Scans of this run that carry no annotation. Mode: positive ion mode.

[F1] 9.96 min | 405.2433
81.0704 7.12%
107.0877 5.67%
119.0875 6.03%
131.0497 20.14%
135.1215 9.65%
149.1262 7.84%
159.0439 12.43%
161.1333 10.38%
163.1478 29.66%
164.1471 6.03%
175.0389 17.74%
187.0408 8.69%
189.0535 90.72%
190.0603 15.32%
199.0383 14.83%
203.0691 39.70%
203.1799 5.55%
217.0876 5.43%
229.0871 32.20%
243.1025 33.89%
244.1123 9.77%
255.1024 100.00%
256.1035 13.99%
257.1144 8.20%
267.1020 8.56%
269.1177 75.63%
270.1219 15.81%
281.1183 19.06%
282.1231 10.74%
283.1348 11.22%
295.1292 13.15%
297.1496 13.51%
323.1652 6.99%
335.1256 13.15%
403.1873 17.97%
405.2422 45.12%

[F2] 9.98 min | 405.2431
81.0705 5.38%
131.0493 31.13%
132.0537 4.61%
149.1304 4.87%
159.0459 10.25%
161.1341 9.13%
163.1479 35.69%
173.0603 5.28%
175.0389 4.05%
175.1528 4.00%
187.0391 5.33%
189.0546 74.27%
190.0574 5.80%
199.0380 7.23%
203.0711 15.84%
213.0561 4.72%
217.0858 7.13%
229.0823 8.15%
240.0802 4.36%
243.0997 18.31%
255.1025 100.00%
256.1039 14.82%
269.1157 56.74%
270.1202 10.36%
281.1172 23.74%
283.1346 7.39%
293.1231 4.15%
295.1356 9.39%
297.1439 9.80%
309.1482 4.82%
335.1246 6.41%
403.1966 4.57%
405.2449 36.11%

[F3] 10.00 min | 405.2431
81.0705 6.51%
107.0870 9.97%
121.1027 6.30%
131.0477 17.40%
147.1176 6.92%
149.1355 5.19%
159.0417 6.82%
163.1482 32.25%
173.0622 5.59%
175.0385 4.68%
189.0549 82.52%
190.0594 17.09%
203.0714 25.54%
204.0764 8.54%
213.0568 8.04%
215.0668 7.32%
223.0830 4.78%
229.0874 18.10%
243.1037 23.50%
250.1584 5.59%
255.1020 100.00%
256.1093 11.09%
257.1161 8.04%
269.1168 71.09%
270.1210 13.22%
273.0660 5.09%
281.1229 19.84%
283.1350 4.98%
295.1303 18.71%
297.1504 5.19%
307.1307 5.90%
311.1604 6.92%
334.1078 5.29%
335.1301 4.88%
403.1914 9.66%
405.2444 43.04%

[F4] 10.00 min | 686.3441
181.0866 6.61%
230.0883 4.20%
306.1462 100.00%
307.1466 16.52%
324.1572 7.77%
334.1183 7.68%
347.1722 4.28%
403.1820 5.18%
427.2266 19.37%
428.2212 9.28%
683.3019 6.52%
683.4409 6.61%
686.3481 40.99%

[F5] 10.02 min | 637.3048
105.0335 6.49%
112.9162 2.97%
117.0700 3.06%
142.8684 3.25%
147.1183 5.57%
166.0507 3.62%
175.0112 5.47%
203.0692 7.60%
207.1565 3.80%
227.0457 3.90%
229.0871 4.08%
252.1768 3.52%
254.1157 34.50%
255.1193 11.32%
303.0530 3.71%
309.1483 3.06%
313.1506 10.02%
314.1531 3.52%
337.0281 15.21%
338.0255 4.17%
339.1651 4.82%
381.2076 33.50%
382.1089 3.52%
382.1510 3.34%
393.0890 17.71%
394.1100 4.08%
396.2561 7.33%
469.1125 3.80%
470.1219 4.82%
525.1820 18.84%
526.1985 3.15%
575.0894 3.90%
581.1329 3.15%
581.2410 61.33%
582.2515 20.50%
637.3086 100.00%

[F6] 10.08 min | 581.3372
184.1116 4.11%
236.1077 6.29%
245.0820 4.64%
257.0820 6.95%
258.0773 8.53%
271.0991 5.15%
286.0739 14.47%
287.1270 10.05%
313.1430 100.00%
314.1445 18.44%
535.2168 4.64%
564.3102 20.58%
565.3206 4.97%

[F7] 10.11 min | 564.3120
146.0421 6.98%
184.1083 10.85%
197.1151 6.46%
208.1128 9.05%
215.0760 6.98%
224.1192 8.27%
237.0915 11.11%
251.1866 12.66%
252.1702 17.05%
257.0364 9.05%
257.0804 32.30%
258.0831 7.50%
286.1440 8.01%
287.1288 15.76%
313.1458 100.00%
314.0814 6.46%
314.1462 35.40%
327.1671 8.78%
331.1292 7.75%
331.2213 12.15%
356.1431 9.05%
357.1676 7.50%
381.2125 8.78%
381.7101 7.50%
454.2378 21.70%
468.1372 6.46%
494.2322 19.90%
496.2495 12.15%
497.2940 7.23%
519.2437 7.50%
541.2885 7.75%
544.2294 6.72%
544.4661 8.53%
561.4170 6.46%
562.4398 9.05%
564.3091 69.24%

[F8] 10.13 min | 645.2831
147.1140 2.11%
213.1329 2.78%
241.2213 2.48%
265.0842 43.99%
266.0865 10.30%
267.0891 2.18%
291.0684 4.74%
312.1059 2.63%
334.1176 17.37%
335.2516 2.33%
351.1184 2.33%
352.1308 3.01%
353.1435 2.71%
366.1042 4.89%
403.1750 2.71%
403.2802 15.94%
404.2805 5.94%
496.5478 2.63%
521.1506 9.10%
522.1638 4.96%
524.7691 2.41%
531.2361 2.18%
532.3784 2.26%
533.1591 8.80%
534.1593 8.12%
535.1646 2.41%
559.2112 11.21%
560.2101 3.99%
576.2274 5.41%
577.1709 2.33%
577.2155 14.59%
578.2206 2.86%
588.8679 2.93%
588.9122 2.56%
605.5724 2.78%
645.2828 100.00%

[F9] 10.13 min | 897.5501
403.2819 100.00%
404.2869 22.36%
517.2549 70.12%
518.2601 21.81%

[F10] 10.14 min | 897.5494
250.1630 5.89%
403.2821 100.00%
404.2858 24.15%
405.2856 5.85%
517.2568 60.94%
518.2587 20.17%

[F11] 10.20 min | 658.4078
92.0220 2.22%
121.1041 1.95%
169.0881 3.72%
180.0786 2.56%
181.0905 12.40%
182.0925 1.72%
196.1120 16.13%
197.1147 4.45%
224.1063 2.00%
225.1104 1.78%
226.1245 2.11%
236.1495 2.78%
239.1616 1.95%
266.1513 6.56%
267.1566 5.50%
268.1560 3.11%
284.1644 8.39%
288.0967 2.06%
306.1476 41.75%
307.1488 8.95%
308.0929 3.17%
325.1617 3.00%
331.2679 2.67%
337.1074 3.45%
340.1143 2.78%
363.2211 1.89%
375.2506 34.86%
376.2546 12.95%
378.2541 2.06%
389.2033 1.89%
403.1868 3.56%
403.2879 6.84%
404.2851 2.22%
658.4058 100.00%

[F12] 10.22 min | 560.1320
91.0574 1.76%
210.0167 2.25%
223.0622 5.57%
224.0608 8.20%
225.0454 12.17%
225.0617 12.56%
226.0473 8.66%
227.0427 12.63%
228.0423 4.50%
229.0435 2.98%
266.9957 2.29%
268.0040 1.99%
281.0504 1.99%
283.0525 3.21%
286.0103 4.77%
287.0056 6.03%
288.0142 5.88%
297.0803 1.83%
299.0671 4.31%
300.0709 3.40%
301.0609 11.68%
302.0549 5.76%
304.0544 1.87%
356.0713 7.10%
357.0555 5.46%
358.0688 11.45%
359.0663 2.56%
371.0980 3.05%
372.0986 6.45%
373.0998 15.08%
374.0986 18.69%
375.0938 5.88%
376.0965 1.91%
483.4093 2.21%
557.3019 1.99%
560.1326 100.00%

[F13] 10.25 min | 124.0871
115.9696 3.37%
124.0868 100.00%

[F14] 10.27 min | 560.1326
81.0569 7.54%
91.0573 11.81%
107.9644 5.50%
119.0888 5.09%
203.0672 11.41%
214.0636 4.48%
223.0578 11.20%
224.0662 16.09%
225.0545 9.98%
226.0544 14.66%
227.0459 7.33%
232.0139 6.11%
234.1225 5.09%
244.0629 4.48%
245.0980 5.91%
252.1637 4.89%
261.0648 5.50%
285.0215 6.11%
286.9820 4.89%
288.0081 4.89%
299.0824 5.50%
301.0612 8.15%
340.9535 5.09%
357.0481 6.52%
358.0785 9.38%
373.0935 6.72%
374.1010 8.15%
442.1340 4.89%
443.2952 4.69%
501.2813 6.11%
503.4626 7.95%
521.0841 5.09%
524.2670 4.89%
535.0598 5.30%
557.4351 10.39%
560.1305 100.00%

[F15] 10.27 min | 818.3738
182.0909 5.28%
183.1031 4.11%
194.0975 5.28%
197.1200 5.05%
220.1114 10.21%
229.0862 6.93%
234.1321 5.98%
235.1288 7.51%
248.1423 10.10%
250.1587 100.00%
251.1627 16.31%
252.1746 28.05%
253.1731 4.93%
266.1533 16.66%
286.0731 10.80%
287.3081 4.58%
310.0745 4.81%
452.3133 5.87%
560.1754 4.11%
571.4144 4.69%
797.4696 7.04%

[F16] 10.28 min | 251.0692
110.9740 7.62%
160.9747 6.35%
169.0829 5.71%
191.9921 5.71%
206.1231 9.84%
212.0042 5.08%
215.1374 8.89%
217.1253 8.25%
234.8971 6.03%
236.1416 8.57%
251.0701 100.00%

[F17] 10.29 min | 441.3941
81.0714 2.83%
83.0869 9.56%
85.1029 4.31%
98.9834 5.52%
109.0994 2.96%
115.0742 3.10%
125.0927 7.14%
125.1328 4.57%
135.0960 3.10%
135.1163 3.90%
137.1337 3.50%
138.1390 3.63%
139.1139 2.83%
167.0713 2.83%
171.1212 2.83%
171.1362 3.63%
183.0469 3.23%
187.0320 3.63%
189.1640 3.23%
205.0403 4.31%
239.2362 3.50%
255.1426 3.50%
258.0837 3.63%
292.1695 3.37%
313.2468 3.10%
336.0446 6.06%
339.1571 5.52%
350.3493 3.50%
353.1769 5.52%
381.2920 3.23%
388.7810 3.63%
395.2210 12.12%
403.1835 7.00%
423.0697 4.57%
438.7074 4.85%
441.3939 100.00%

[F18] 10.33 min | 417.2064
107.0826 12.50%
173.0060 9.38%
234.9507 9.77%
243.0619 8.98%
249.2577 8.59%
250.1594 8.98%
252.1451 5.08%
259.0945 15.62%
270.3131 7.81%
270.9967 6.64%
286.0151 5.47%
288.9284 8.98%
290.9931 6.64%
296.2469 10.94%
330.0294 10.55%
331.2120 7.42%
339.1821 6.64%
341.1483 8.59%
343.1111 9.77%
346.8494 6.25%
350.9860 5.86%
354.8183 5.47%
358.2613 6.25%
368.6969 8.59%
374.7254 9.38%
379.1774 8.59%
380.2026 5.86%
383.2342 9.38%
402.0020 6.25%
402.2831 9.77%
403.2228 4.69%
414.7169 5.08%
415.2005 8.98%
417.2050 100.00%

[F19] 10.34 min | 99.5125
88.0072 100.00%
97.0109 79.49%
99.5135 64.11%

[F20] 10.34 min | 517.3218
220.1144 11.09%
234.1291 14.60%
235.1356 19.80%
250.1601 100.00%
251.1643 14.54%
517.3160 4.30%

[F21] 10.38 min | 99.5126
83.0799 19.23%
87.9806 12.08%
97.0104 100.00%

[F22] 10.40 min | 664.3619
181.0871 4.83%
196.1088 14.39%
206.0941 5.54%
215.0719 6.37%
229.0862 6.72%
245.0853 23.46%
246.0685 5.07%
248.1413 5.66%
257.0492 5.43%
257.0835 26.88%
258.0904 7.55%
259.0991 5.43%
266.1508 6.72%
271.1029 8.73%
285.1147 7.07%
297.1078 8.73%
313.1428 100.00%
314.1468 22.40%
337.1013 11.44%
341.3078 5.07%
381.2100 18.75%
382.2077 7.07%
403.2002 5.66%
410.3011 4.83%
440.1999 6.13%
441.7010 5.07%
452.1949 6.13%
492.8419 6.60%
495.2354 5.54%
508.2486 12.38%
564.3332 4.95%
576.3094 7.43%
578.2881 5.43%
647.3555 7.67%
661.4555 8.25%
664.3632 27.71%

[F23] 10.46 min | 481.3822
109.1014 18.34%
131.9554 7.56%
169.0673 7.20%
175.1396 11.15%
177.0424 11.15%
183.0457 13.31%
198.9910 10.44%
201.9899 8.63%
203.9071 8.99%
213.0507 11.51%
213.1750 15.11%
220.0177 10.08%
225.0408 10.44%
229.0888 7.56%
251.0221 12.23%
251.0683 100.00%
252.0715 9.72%
261.1572 7.56%
261.1828 7.91%
263.1890 7.20%
269.0711 7.56%
273.0138 7.20%
289.0902 7.56%
298.7998 10.08%
324.0884 9.72%
341.2342 17.27%
364.2686 11.15%
364.8860 7.20%
378.7745 8.27%
398.2790 10.08%
402.7184 8.27%
417.9347 7.91%
442.2458 9.72%
442.3973 8.63%
459.2160 7.20%
479.3517 21.23%

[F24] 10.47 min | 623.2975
173.0969 4.14%
189.0558 7.63%
201.0914 5.18%
215.0353 13.09%
227.0781 5.37%
229.0848 12.52%
243.0578 4.05%
243.1015 71.29%
244.1039 9.98%
257.0805 85.11%
258.0837 14.31%
312.1252 4.33%
313.0733 4.43%
313.1439 100.00%
314.1475 12.90%
381.2055 7.34%
500.1816 4.80%
555.2470 6.12%
623.2972 9.79%

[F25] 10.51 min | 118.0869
76.9354 12.62%
94.0006 11.99%
94.9420 6.62%
107.0367 9.78%
118.0878 100.00%

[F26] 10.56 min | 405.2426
128.9879 1.14%
149.0573 1.41%
156.0965 2.01%
160.0474 1.14%
190.0412 1.74%
195.0728 1.68%
197.0509 1.30%
199.1093 1.25%
200.0197 1.19%
201.1702 1.47%
211.0437 1.36%
211.0735 2.39%
217.0749 1.96%
225.0930 1.30%
227.0761 2.06%
229.0858 2.44%
240.2723 1.25%
241.0966 1.47%
243.1001 25.90%
244.1042 7.28%
246.1227 1.47%
246.9720 1.30%
269.1331 1.25%
276.9535 1.63%
286.0004 1.36%
295.1408 1.52%
345.2434 1.63%
357.1845 2.44%
361.9593 1.90%
373.2209 1.57%
392.2341 1.68%
394.1095 1.19%
395.1030 1.19%
403.1825 5.59%
403.2565 1.41%
405.2426 100.00%

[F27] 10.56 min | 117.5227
97.9978 85.71%
114.0247 100.00%

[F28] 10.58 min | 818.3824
220.1106 4.92%
234.1288 7.10%
235.1376 12.89%
250.1597 100.00%
251.1644 18.60%
252.1770 4.26%
635.2739 5.72%

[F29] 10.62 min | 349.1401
180.0801 13.84%
193.0889 11.61%
217.9777 7.59%
229.0517 9.38%
269.9774 8.48%
278.9836 8.48%
306.1608 13.84%
308.1592 8.04%
323.8255 5.80%
333.0790 8.48%
349.1405 100.00%

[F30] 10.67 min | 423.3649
93.0706 12.30%
97.1005 20.76%
107.0840 10.38%
119.0860 12.70%
120.8684 11.92%
121.1042 42.70%
123.0855 11.15%
123.1177 11.92%
125.0955 10.38%
133.0738 11.92%
133.1051 13.07%
135.1183 18.08%
149.1338 37.70%
159.1184 16.15%
161.1332 18.46%
163.1491 21.53%
174.1383 12.30%
175.1468 17.31%
176.9987 11.54%
177.1632 40.38%
178.1673 16.92%
187.1525 18.85%
193.1592 15.38%
203.1779 15.00%
225.1606 9.61%
245.1888 57.32%
275.2455 14.23%
283.2170 11.54%
285.2210 15.38%
287.2362 11.15%
297.2219 10.00%
301.2646 10.00%
313.2553 11.54%
371.1222 11.15%
405.3530 10.77%
423.3604 100.00%

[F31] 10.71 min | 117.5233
76.9337 100.00%
98.9510 27.66%

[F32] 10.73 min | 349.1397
97.0976 11.25%
135.1142 11.25%
161.1313 9.58%
176.9694 5.83%
185.1179 7.50%
195.1280 9.58%
231.0986 11.25%
238.0471 9.58%
246.1136 15.00%
257.0782 6.67%
262.0840 4.58%
278.9226 4.58%
303.2053 11.66%
306.6840 10.83%
327.0424 11.66%
329.2802 7.50%
332.8442 7.92%
349.1429 100.00%

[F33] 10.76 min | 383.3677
121.1030 8.97%
123.1163 4.94%
131.0837 4.94%
138.1361 7.14%
145.0997 4.76%
147.1169 18.49%
159.0060 5.49%
183.0865 4.94%
189.1662 4.76%
203.0340 10.62%
215.0370 11.35%
215.0708 6.41%
217.1567 5.13%
236.9700 4.58%
243.0652 4.94%
245.0826 7.51%
249.2622 6.96%
257.0367 6.77%
257.0821 21.24%
271.0899 11.90%
273.2602 14.28%
275.0716 4.94%
295.0546 5.13%
295.1169 5.31%
297.1080 8.06%
313.1013 5.68%
313.1413 82.23%
314.1452 25.46%
315.1517 5.13%
328.9944 5.31%
334.0738 6.04%
338.3348 4.94%
341.8643 5.31%
381.2007 5.86%
381.2286 5.31%
383.3664 100.00%

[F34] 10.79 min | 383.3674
81.0718 4.99%
95.0866 4.82%
97.1026 8.32%
105.0729 5.66%
111.1150 4.49%
119.0862 5.66%
123.1155 8.82%
124.0828 4.66%
133.1033 6.32%
135.1068 4.99%
150.1398 5.16%
151.1424 4.49%
161.1340 16.64%
162.1342 4.82%
173.0595 5.82%
175.1158 4.66%
175.1537 11.48%
187.0388 13.15%
215.1806 4.16%
227.0672 4.33%
229.0881 6.49%
229.1920 5.33%
243.1763 4.33%
243.2130 5.66%
245.0816 5.16%
257.0833 18.64%
257.2784 4.49%
261.2598 4.33%
271.0975 8.32%
273.0087 5.66%
313.1444 100.00%
314.1534 11.98%
321.0287 4.66%
358.7303 8.48%
381.2054 15.64%
383.3675 48.41%

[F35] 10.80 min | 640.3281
107.0851 9.89%
121.0282 8.76%
150.0555 12.43%
166.0487 87.84%
173.0664 9.04%
175.0373 24.01%
189.0913 7.91%
203.0690 41.80%
213.0570 9.61%
217.1222 16.10%
233.9976 8.76%
238.1913 8.76%
284.1714 12.43%
285.1641 7.34%
304.0437 7.63%
328.1943 17.80%
329.1617 9.89%
343.1554 7.91%
363.2223 12.43%
379.1986 11.30%
381.9160 7.63%
388.0895 7.63%
396.2530 67.77%
397.2729 10.74%
405.2998 9.61%
411.2814 10.17%
439.2934 7.91%
496.2777 7.63%
499.2238 9.04%
544.2728 7.63%
575.5323 8.19%
598.2446 8.47%
619.4496 11.58%
637.3153 10.17%
637.4849 11.02%
640.3250 100.00%

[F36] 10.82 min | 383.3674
81.0704 4.34%
109.0838 4.82%
127.0372 4.98%
145.0611 6.27%
161.1320 4.66%
199.1342 4.50%
200.0529 4.34%
206.0749 4.34%
215.0686 6.75%
218.0491 5.79%
219.2099 5.15%
222.0885 4.34%
242.0563 6.27%
243.1406 6.59%
254.1661 4.66%
255.0980 6.59%
257.0742 11.25%
259.0979 5.79%
271.0910 7.88%
273.2549 10.45%
283.0970 5.63%
285.1518 4.34%
291.2721 6.27%
313.0800 10.61%
313.1433 100.00%
314.1462 18.01%
315.1088 4.34%
315.1395 5.30%
319.2638 28.30%
337.2719 8.68%
354.7128 4.50%
371.0873 4.34%
381.0024 6.59%
381.1772 6.75%
381.2072 12.38%
383.3707 34.89%

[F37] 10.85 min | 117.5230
116.9273 17.94%
116.9712 100.00%
117.0677 10.77%
117.9594 16.92%
117.9779 9.74%

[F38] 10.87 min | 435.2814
109.0817 7.67%
131.0038 8.71%
134.0606 7.67%
174.0321 9.75%
181.0917 26.49%
182.0981 8.36%
184.1074 18.12%
185.0271 8.36%
193.0905 8.71%
196.1143 43.21%
198.1241 9.06%
231.1138 9.06%
251.1649 10.80%
252.1774 100.00%
253.1785 9.75%
264.1338 10.80%
271.1030 12.19%
273.0665 9.41%
274.1570 9.75%
281.0629 9.75%
291.9899 8.36%
298.0585 9.75%
307.1154 10.46%
321.1358 10.46%
323.1526 28.22%
369.1306 8.36%
374.0126 9.75%
379.2205 59.57%
379.9242 11.85%
380.2187 8.71%
381.2388 9.06%
388.7636 8.01%
402.2378 9.41%
412.2592 8.01%
429.6503 9.75%
435.2779 85.01%

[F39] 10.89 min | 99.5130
95.0209 29.61%
97.0096 81.45%
99.5118 100.00%

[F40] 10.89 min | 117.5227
116.9666 100.00%
117.9590 48.88%
117.9768 13.33%

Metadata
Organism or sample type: Citrus sinensis
Mass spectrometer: maXis 4G
Study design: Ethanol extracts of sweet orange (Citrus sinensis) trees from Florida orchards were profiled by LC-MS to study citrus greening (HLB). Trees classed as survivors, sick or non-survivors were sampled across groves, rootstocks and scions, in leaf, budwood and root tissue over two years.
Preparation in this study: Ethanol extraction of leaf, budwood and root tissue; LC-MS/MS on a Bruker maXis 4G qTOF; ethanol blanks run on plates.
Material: Roots
Strain: Valencia scion
Health: Sick
Setting: orchard grove
Extract: ethanol
Disease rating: 4
Genotype: rootstock Swingle
Title: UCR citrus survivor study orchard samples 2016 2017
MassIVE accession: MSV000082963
